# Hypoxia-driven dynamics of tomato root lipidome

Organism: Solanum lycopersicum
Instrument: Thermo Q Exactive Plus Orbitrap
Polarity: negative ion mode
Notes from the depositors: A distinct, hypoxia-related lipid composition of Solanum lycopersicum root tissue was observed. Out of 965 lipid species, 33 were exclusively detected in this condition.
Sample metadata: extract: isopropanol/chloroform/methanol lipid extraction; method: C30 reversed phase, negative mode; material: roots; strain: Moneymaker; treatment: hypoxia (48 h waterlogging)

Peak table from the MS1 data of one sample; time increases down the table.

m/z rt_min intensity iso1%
142.9278 3.02 8.9e5 -
485.3378 3.08 3.3e6 23
113.9250 3.08 7.8e5 -
321.2105 3.17 9.2e5 16
134.8934 3.19 9.0e5 -
554.3462 3.23 8.2e5 29
265.1809 3.23 6.2e5 17
219.1749 3.25 1.0e7 16
279.0721 3.36 1.1e6 12
212.9103 3.37 2.3e6 -
134.8934 3.37 9.9e5 -
142.9278 3.37 8.6e5 -
466.2937 3.37 6.8e5 22
117.9177 3.53 5.4e5 -
118.9228 3.56 5.0e5 -
100.9321 3.68 3.5e6 -
142.9278 3.68 9.5e5 -
134.8934 3.72 6.9e5 -
113.9249 3.81 8.3e5 -
100.9321 3.94 2.8e6 -
134.8934 3.98 9.3e5 -
117.9349 3.98 6.4e5 -
279.0721 3.98 6.2e5 10
113.9248 4.02 7.3e5 -
134.8934 4.04 8.2e5 -
100.9321 4.05 3.3e6 -
142.9278 4.33 7.9e5 -
118.9228 4.34 5.1e5 -
134.8933 4.39 7.1e5 -
134.8934 4.43 6.7e5 -
113.9249 4.60 8.2e5 -
116.9271 4.61 7.5e6 -
134.8934 4.61 6.9e5 -
100.9321 4.64 3.2e6 -
142.9278 4.64 8.3e5 -
149.9357 4.68 5.8e5 -
113.9249 4.77 7.9e5 -
134.8934 4.77 7.1e5 -
116.9271 4.85 7.8e6 0
132.9222 4.85 6.0e6 -
117.9349 4.85 8.1e5 -
142.9278 4.85 7.9e5 3
134.8934 4.85 7.6e5 -
149.9357 4.85 6.6e5 4
117.9177 4.85 5.0e5 -
113.9248 4.86 8.6e5 -
134.8934 4.91 7.8e5 -
158.9744 4.92 1.7e7 3
156.9800 4.92 8.8e5 4
159.9745 4.93 2.0e6 10
160.9728 4.96 5.3e5 4
100.9321 4.98 3.7e6 -
424.1560 4.98 8.4e5 30
149.9357 4.98 6.6e5 -
379.1582 4.98 5.7e5 21
100.9321 5.10 3.1e6 -
118.9231 5.10 5.0e5 -
134.8934 5.11 6.3e5 -
113.9249 5.15 7.9e5 -
118.9229 5.17 5.5e5 -
142.9278 5.19 7.9e5 -
117.9349 5.21 7.2e5 -
134.8934 5.30 5.3e5 -
134.8934 5.35 5.5e5 -
116.9271 5.36 7.0e6 -
113.9249 5.36 7.2e5 -
142.9278 5.36 7.1e5 -
149.9357 5.36 6.3e5 -
134.8934 5.38 5.0e5 -
117.9349 5.58 6.5e5 -
149.9357 5.59 6.1e5 -
134.8934 5.59 5.0e5 -
100.9321 5.61 2.7e6 -
142.9278 5.61 7.0e5 -
134.8934 5.70 5.1e5 -
117.9349 5.73 6.5e5 -
113.9249 5.75 6.3e5 -
100.9321 5.76 2.6e6 -
134.8934 5.76 5.1e5 -
142.9278 5.83 6.9e5 -
113.9249 6.02 6.3e5 -
100.9321 6.04 2.7e6 -
149.9357 6.06 5.5e5 -
355.1583 6.15 1.1e6 18
158.9744 6.16 1.7e7 3
159.9746 6.16 1.9e6 9
400.1558 6.16 1.2e6 24
156.9800 6.16 8.1e5 -
226.9781 6.20 5.9e5 -
149.9357 6.20 5.5e5 -
113.9249 6.22 5.1e5 -
113.9249 6.29 5.4e5 -
113.9249 6.36 5.8e5 -
426.1717 6.44 7.5e5 29
381.1739 6.44 5.0e5 22
100.9321 6.59 2.6e6 -
142.9278 6.59 6.2e5 -
113.9249 6.59 6.0e5 -
118.9228 6.67 5.1e5 -
113.9249 6.69 5.8e5 -
100.9321 6.79 2.5e6 -
117.9349 6.79 7.2e5 -
100.9321 6.97 2.7e6 -
113.9249 6.97 6.7e5 -
142.9278 7.07 6.5e5 -
100.9321 7.12 2.3e6 -
142.9278 7.13 5.9e5 -
113.9248 7.14 5.4e5 -
100.9321 7.32 2.3e6 -
100.9321 7.40 2.6e6 -
117.9349 7.40 7.9e5 -
117.9350 7.49 7.6e5 -
133.9223 7.49 5.9e5 -
149.9357 7.49 5.0e5 -
116.9271 7.50 6.5e6 -
100.9322 7.50 2.9e6 -
113.9249 7.50 6.7e5 -
142.9278 7.53 6.7e5 -
113.9249 7.53 6.0e5 -
113.9249 7.61 6.2e5 -
100.9322 7.62 2.7e6 -
142.9279 7.77 6.3e5 -
100.9322 8.00 2.2e6 -
226.9781 8.16 6.6e5 5
100.9322 8.27 1.9e6 -
116.9272 8.28 5.0e6 -
156.9800 8.29 6.1e5 4
158.9745 8.32 1.3e7 -
100.9322 8.33 2.2e6 -
100.9322 8.38 1.6e6 -
624.4249 8.48 5.3e5 34
100.9322 8.56 1.4e6 -
100.9322 8.61 2.0e6 -
794.4983 8.69 1.0e6 48
536.3722 8.74 3.9e6 29
100.9322 8.77 1.8e6 -
789.4799 8.77 7.0e5 42
736.4928 8.78 7.9e5 44
409.3113 8.79 3.5e6 30
100.9322 8.88 1.8e6 -
212.9104 8.88 1.2e6 -
258.9008 8.90 7.6e5 -
144.9223 9.02 8.8e6 -
116.9272 9.02 5.1e6 0
100.9322 9.02 2.2e6 -
706.4460 9.02 9.1e5 46
226.9782 9.02 6.1e5 -
113.9249 9.02 5.0e5 -
100.9322 9.05 1.8e6 -
158.9745 9.28 1.0e7 -
100.9322 9.28 1.9e6 -
159.9746 9.28 1.1e6 -
791.4957 9.28 5.5e5 51
822.5297 9.52 4.1e6 50
981.5797 9.58 2.9e6 59
100.9322 9.58 1.5e6 -
855.5033 9.61 9.7e5 47
738.5085 9.71 1.9e6 44
550.3881 9.71 1.0e6 29
134.8934 9.71 6.5e5 -
621.4375 9.71 5.0e5 -
117.9273 9.72 5.1e5 9
100.9322 9.74 1.7e6 -
258.9008 9.74 9.1e5 -
134.8934 9.74 5.8e5 -
100.9322 9.77 1.1e6 -
734.4771 9.87 2.6e6 45
355.3220 9.90 1.6e6 21
100.9322 9.92 1.5e6 -
226.9781 9.97 6.6e5 -
100.9322 10.02 1.9e6 -
212.9104 10.02 1.2e6 -
258.9008 10.03 5.9e5 -
798.5296 10.18 5.4e5 52
117.9350 10.28 5.6e5 -
112.9842 10.30 2.1e7 2
100.9322 10.30 1.8e6 -
824.5453 10.53 1.3e7 49
819.5282 10.62 2.3e6 51
831.5034 10.62 5.2e6 47
857.5189 10.62 1.2e6 49
983.5952 10.62 7.6e5 58
100.9322 10.72 1.1e6 -
693.4506 10.72 1.0e6 43
564.4037 10.74 1.8e6 33
145.9225 10.74 5.1e5 -
736.4929 10.96 1.2e7 46
100.9322 11.05 1.1e6 -
743.4875 11.10 1.3e6 44
112.9842 11.15 1.2e7 -
158.9745 11.17 1.0e7 -
116.9195 11.17 6.7e5 -
158.9744 11.19 9.6e6 -
758.5428 11.23 1.6e7 45
872.5201 11.23 2.1e6 61
826.5303 11.23 1.4e6 46
712.5348 11.23 8.9e5 41
775.5331 11.23 5.7e5 49
845.5190 11.27 1.1e6 -
846.5224 11.29 5.6e5 -
158.9744 11.30 1.1e7 3
159.9746 11.30 1.3e6 9
156.9800 11.30 5.8e5 -
115.9194 11.38 6.9e6 0
144.9223 11.38 5.7e6 -
116.9195 11.38 7.9e5 -
145.9225 11.41 7.2e5 -
112.9842 11.42 2.3e7 -
116.9272 11.42 3.6e6 -
132.9222 11.42 2.4e6 -
100.9322 11.42 1.5e6 -
212.9104 11.42 8.6e5 -
226.9781 11.42 5.3e5 4
113.9876 11.46 5.2e5 -
686.4771 11.48 5.5e5 -
116.9272 11.66 6.2e5 -
826.5609 11.69 1.5e7 51
116.9272 11.72 6.8e5 -
800.5452 11.73 4.2e6 47
757.5031 11.73 5.6e5 -
833.5189 11.76 9.5e6 48
821.5429 11.78 1.2e6 52
985.6108 11.80 7.7e5 57
742.5482 11.80 7.7e5 42
959.5953 11.82 5.2e5 58
810.5297 11.88 8.8e5 49
695.4661 11.91 1.2e6 -
772.5584 11.94 2.4e6 47
115.9193 11.95 3.1e6 0
100.9322 11.95 6.7e5 -
788.5453 11.98 7.9e5 55
383.3532 12.03 2.0e6 25
738.5082 12.21 1.7e7 45
712.4925 12.22 5.0e6 43
714.4990 12.24 5.5e5 -
745.5025 12.26 4.1e6 43
100.9321 12.29 6.2e5 -
782.6379 12.29 6.1e5 48
840.5760 12.37 9.9e5 53
814.5605 12.44 2.5e6 50
847.5341 12.45 3.3e6 48
700.4925 12.48 1.0e6 42
158.9744 12.65 6.7e6 -
740.5467 12.68 1.9e6 46
159.9745 12.70 7.7e5 10
112.9842 12.70 2.1e7 -
158.9744 12.70 7.0e6 3
115.9193 12.70 5.0e6 -
144.9223 12.70 3.9e6 1
116.9271 12.70 2.7e6 -
132.9222 12.70 1.7e6 -
100.9321 12.70 1.1e6 -
116.9195 12.70 5.5e5 -
158.9744 12.75 6.7e6 -
752.5237 12.75 5.0e5 44
726.5082 12.79 1.1e6 46
802.5606 12.95 1.4e7 47
759.5183 12.98 9.5e5 -
823.5579 13.04 1.3e6 46
961.6104 13.07 1.0e6 56
158.9744 13.13 2.3e6 -
786.5294 13.14 8.5e5 49
828.5762 13.18 4.7e6 51
158.9744 13.18 2.1e6 -
575.5385 13.22 8.6e6 37
643.5260 13.22 2.4e6 36
689.5163 13.25 7.0e5 51
835.5345 13.25 6.3e5 48
574.5324 13.25 5.5e5 -
158.9744 13.28 3.6e6 -
671.4660 13.30 1.1e6 43
797.6044 13.33 5.2e5 48
100.9321 13.46 5.6e5 -
721.5024 13.54 1.6e6 41
714.5081 13.54 2.1e7 42
100.9321 13.54 5.1e5 -
747.5184 13.64 5.8e5 49
740.5238 13.70 2.3e6 45
816.5761 13.70 5.5e6 49
773.5340 13.74 5.6e5 49
828.5763 13.78 6.1e5 46
842.5918 13.92 9.1e5 47
710.5555 13.95 5.8e5 22
709.5521 13.99 1.4e6 -
100.9321 14.09 7.7e5 -
187.0967 14.19 1.4e6 9
293.1759 14.19 8.8e5 19
145.0494 14.19 8.6e5 6
173.0809 14.19 7.7e5 9
131.0337 14.19 6.0e5 -
735.5184 14.24 5.7e5 41
728.5236 14.28 6.8e6 45
740.5238 14.33 8.6e5 45
804.5761 14.56 4.2e6 48
587.4681 14.67 6.7e5 39
433.3686 14.77 6.8e6 30
830.5919 14.77 2.5e6 52
547.3616 14.82 9.0e5 -
144.9223 14.90 5.0e6 1
100.9321 14.90 1.4e6 -
145.9225 14.90 5.6e5 11
113.9875 14.90 5.6e5 -
116.9195 14.92 7.0e5 6
158.9744 14.93 7.6e6 3
115.9193 14.93 6.0e6 -
116.9271 14.93 3.3e6 -
132.9222 14.93 2.2e6 -
212.9103 14.93 9.5e5 -
159.9746 14.93 8.7e5 -
226.9780 14.93 6.4e5 6
716.5238 15.07 1.7e6 43
830.5918 15.14 2.9e6 49
742.5396 15.14 8.5e5 -
818.5920 15.29 1.3e6 50
158.9744 15.40 8.3e6 -
100.9321 15.56 1.2e6 -
956.6751 15.62 6.3e5 60
100.9321 15.69 7.4e5 -
742.5395 15.73 3.8e6 45
158.9744 15.83 8.6e6 -
730.5395 15.87 8.4e5 44
113.9875 15.92 5.7e5 -
100.9321 16.16 1.6e6 -
814.5605 16.24 8.1e5 49
158.9744 16.31 9.8e6 -
158.9744 16.35 1.0e7 -
258.9007 16.35 6.2e5 -
100.9321 16.36 2.0e6 -
212.9103 16.36 1.7e6 -
226.9780 16.36 1.1e6 -
116.9195 16.36 1.1e6 7
117.9349 16.36 6.8e5 -
158.9744 16.51 9.5e6 -
471.3842 16.51 8.7e5 34
113.9875 16.58 5.7e5 -
768.5551 16.59 8.2e5 47
113.9875 16.75 5.5e5 -
832.6075 16.77 1.0e6 50
117.9349 16.92 5.1e5 -
937.5339 16.95 9.0e5 80
860.6470 16.95 7.9e5 56
134.8934 17.02 7.3e5 -
932.6752 17.08 6.8e5 63
158.9744 17.16 8.9e6 -
840.5759 17.16 5.9e5 49
117.9349 17.24 6.2e5 -
100.9321 17.25 1.6e6 -
113.9875 17.32 5.8e5 -
116.9196 17.34 5.9e5 -
116.9196 17.41 5.2e5 -
858.6231 17.44 7.5e5 -
117.9350 17.61 5.4e5 -
651.5360 17.68 1.1e6 44
258.9007 17.72 6.7e5 -
134.8934 17.73 6.6e5 -
134.8934 17.78 6.2e5 -
158.9744 17.89 1.0e7 -
842.6365 17.89 6.1e5 55
770.5706 18.02 2.7e6 48
144.9222 18.17 7.6e6 -
158.9744 18.18 1.1e7 -
115.9193 18.18 9.2e6 -
116.9271 18.18 5.0e6 -
132.9222 18.18 3.1e6 -
100.9321 18.18 2.0e6 -
212.9103 18.18 1.9e6 -
116.9195 18.18 1.1e6 8
145.9224 18.18 8.8e5 11
117.9349 18.18 7.0e5 -
117.9273 18.21 6.1e5 -
117.9349 18.26 6.0e5 -
766.5816 18.32 7.9e5 -
698.5942 18.36 6.5e5 46
100.9321 18.40 1.5e6 -
842.5916 18.51 1.5e6 50
113.9875 18.53 6.0e5 -
100.9321 18.67 1.4e6 -
113.9875 18.71 6.2e5 -
258.9007 18.78 5.8e5 -
797.5898 18.89 7.4e5 -
796.5864 18.91 1.5e6 -
117.9350 19.01 6.3e5 -
226.9780 19.02 1.2e6 -
784.5863 19.13 1.2e6 48
682.5993 19.26 2.0e6 45
750.5867 19.26 1.5e6 46
796.5767 19.26 8.1e5 55
888.6784 19.31 1.0e6 58
158.9744 19.33 1.0e7 3
100.9321 19.33 1.8e6 -
156.9800 19.33 5.5e5 -
158.9744 19.43 1.1e7 -
100.9322 19.43 1.7e6 -
159.9745 19.43 1.3e6 -
856.6073 19.62 6.6e5 -
887.6579 19.68 7.7e5 33
886.6545 19.73 1.4e6 -
113.9875 19.82 6.0e5 -
158.9744 19.95 9.4e6 3
100.9321 19.95 1.8e6 -
